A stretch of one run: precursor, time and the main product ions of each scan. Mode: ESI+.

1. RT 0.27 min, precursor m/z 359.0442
359.0441 100
269.0486 58
199.9912 20
287.0591 16
204.0247 14
301.0383 14
62.9822 10
132.0035 10
255.0330 8
257.0486 8
80.9480 7
270.0522 5
138.0530 5
134.0192 5
146.0190 4
315.0543 4
226.0064 3
323.0206 3
160.0345 3
189.0614 3
112.8958 2
283.0276 2
243.0329 2
178.0090 2
191.0407 2
180.9042 2
271.0648 2
313.0395 2

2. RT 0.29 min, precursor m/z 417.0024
381.0260 100
199.9912 30
382.0293 10
255.0329 10
359.0439 9
323.0206 7
269.0487 6
337.0363 5
62.9822 4
353.0310 2
309.0409 2
295.0252 2
132.0034 2
335.0203 1
180.9039 1
204.0249 1
226.0067 1
383.0312 1
160.0347 1
80.9480 1
360.0482 1

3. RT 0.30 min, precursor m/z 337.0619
337.0620 100
204.0247 28
279.0564 17
132.0035 16
203.0772 14
175.0456 8
247.0666 8
146.0191 7
138.0529 7
233.0509 6
217.0560 6
221.0873 6
178.0089 5
261.0459 3
62.9821 3
160.0346 3
164.0294 2
205.0281 2
189.0615 2
280.0600 2
221.0509 2
182.0427 2
235.0665 2
72.0811 1
103.9844 1
293.0721 1
204.0802 1
134.0191 1

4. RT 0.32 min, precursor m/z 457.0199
359.0442 100
269.0491 20
360.0477 11
204.0251 9
287.0598 8
223.0718 5
337.0625 4
353.0262 4
151.0926 4
279.0569 4
91.8890 4
365.7025 3
62.9486 3

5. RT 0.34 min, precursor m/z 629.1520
337.0620 100
315.0800 16
338.0654 11
204.0247 5
279.0565 4
203.0772 3
132.0035 2
247.0667 2
138.0529 2
316.0838 2
339.0666 1
221.0877 1
217.0562 1
233.0511 1

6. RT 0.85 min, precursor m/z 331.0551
331.0553 100
287.0551 81
225.0547 58
243.0654 37
269.0446 29
56.9653 21
305.0653 16
199.0759 15
288.0587 10
181.0650 10
125.1078 9
261.0760 7
164.0231 7
226.0580 6
217.0864 6
251.0341 6
183.0446 6
142.0180 6
244.0688 6
146.0127 5
172.0283 5
201.0554 5
128.0024 4
270.0481 4
231.0659 3
213.0551 3
156.0336 3
109.9914 3

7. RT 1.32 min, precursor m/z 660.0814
315.0797 100
316.0839 13
91.8878 10
114.0425 5
655.9964 5
324.3267 5
443.2431 5
337.3250 4
104.9779 4
66.8936 4
277.2600 4
103.0099 4
88.9436 4
88.9406 4
54.9572 4
58.0422 3

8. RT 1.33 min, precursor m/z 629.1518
337.0618 100
315.0804 21
160.0604 20
293.0977 17
338.0654 12
132.0660 6
204.0250 6
221.0881 4
91.8882 4
203.0777 4
280.7779 4
150.0275 4
279.0569 4
356.8140 4
146.0693 4
193.8806 4
78.0868 3
108.8524 3
274.2949 3
139.9157 3

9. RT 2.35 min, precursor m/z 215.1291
215.1294 100
175.0344 16
102.0551 14
80.9480 11
95.0855 9
97.0649 8
111.0443 7
198.0380 7
198.1129 6
123.0805 6
101.0601 6
189.0872 6
192.9779 5
115.0342 5
184.9512 5
134.9154 5
139.0759 5
151.0183 4

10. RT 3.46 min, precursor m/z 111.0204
88.0043 100
89.0020 41
97.0096 31
87.0041 25
98.0073 14
77.9990 6
78.9992 3
70.0654 2
79.9968 2
98.9614 2
83.0605 2
79.0180 1
56.9653 1
57.9353 1
96.0094 1
90.9476 1

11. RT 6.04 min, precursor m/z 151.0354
88.0043 100
97.0096 30
115.9643 25
100.0139 18
133.9749 16
89.0020 14
128.0195 11
138.9805 10
78.9991 9
111.0204 6
87.0041 6
100.0243 5
91.0086 3
117.9598 3
110.0089 3
113.9639 2
82.0139 2
135.9704 2
116.9721 2
86.9928 2
98.0073 2
140.9759 2
109.0193 2
68.9825 1
77.9990 1
111.9686 1
129.0202 1
79.9968 1

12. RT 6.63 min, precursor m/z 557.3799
361.2326 100
362.2359 23
557.3803 15
95.0855 8
83.0857 4
90.9769 4
123.1171 4
97.1012 3
405.8785 3
377.1672 3
392.8092 3
152.8898 3
142.9392 3
81.0700 3
71.0859 3
75.9253 3
111.8794 3
104.0497 3
50.0389 2

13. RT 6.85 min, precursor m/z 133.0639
89.0020 100
98.0073 32
117.9597 25
90.0008 18
133.0638 16
86.0965 15
88.0043 8
79.9969 6
119.9572 5
91.0006 4
99.0061 4
118.9674 4
93.0447 4
92.0370 3
101.0117 3
65.0264 3
100.0140 2
97.0097 2
123.9646 2
87.0999 2
115.9643 1
106.0527 1
72.0811 1
88.0216 1
118.9601 1
100.0060 1
107.0604 1
64.9276 1

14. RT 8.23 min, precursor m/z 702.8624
226.9516 100
158.9641 66
90.9767 57
362.9265 11
227.9549 4
294.9388 3
430.9145 3
622.0596 2
617.8922 2
207.2401 2
122.8701 2
607.7033 2
429.7302 2
211.1344 1
209.0863 1
157.0978 1
82.0610 1

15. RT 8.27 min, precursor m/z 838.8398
226.9515 100
158.9641 54
90.9766 46
362.9261 13
430.9141 7
227.9546 4
294.9390 3
184.0738 2

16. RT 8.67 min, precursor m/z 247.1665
124.0872 100
225.9151 20
224.9274 18
177.9675 13
230.1385 11
176.9721 10
206.9489 9
55.9348 6
201.9434 6
206.9166 5
125.0907 5
130.0504 5
237.9077 5
128.9511 5
223.9196 5
223.9296 4
148.0873 4
84.9597 4
90.9477 4
224.9596 4
196.9336 4
183.9332 3
82.0264 3
100.0236 3
142.8496 3
177.9743 3
141.1706 3
58.9535 2

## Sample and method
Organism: Homo sapiens
Acquired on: Q Exactive
Study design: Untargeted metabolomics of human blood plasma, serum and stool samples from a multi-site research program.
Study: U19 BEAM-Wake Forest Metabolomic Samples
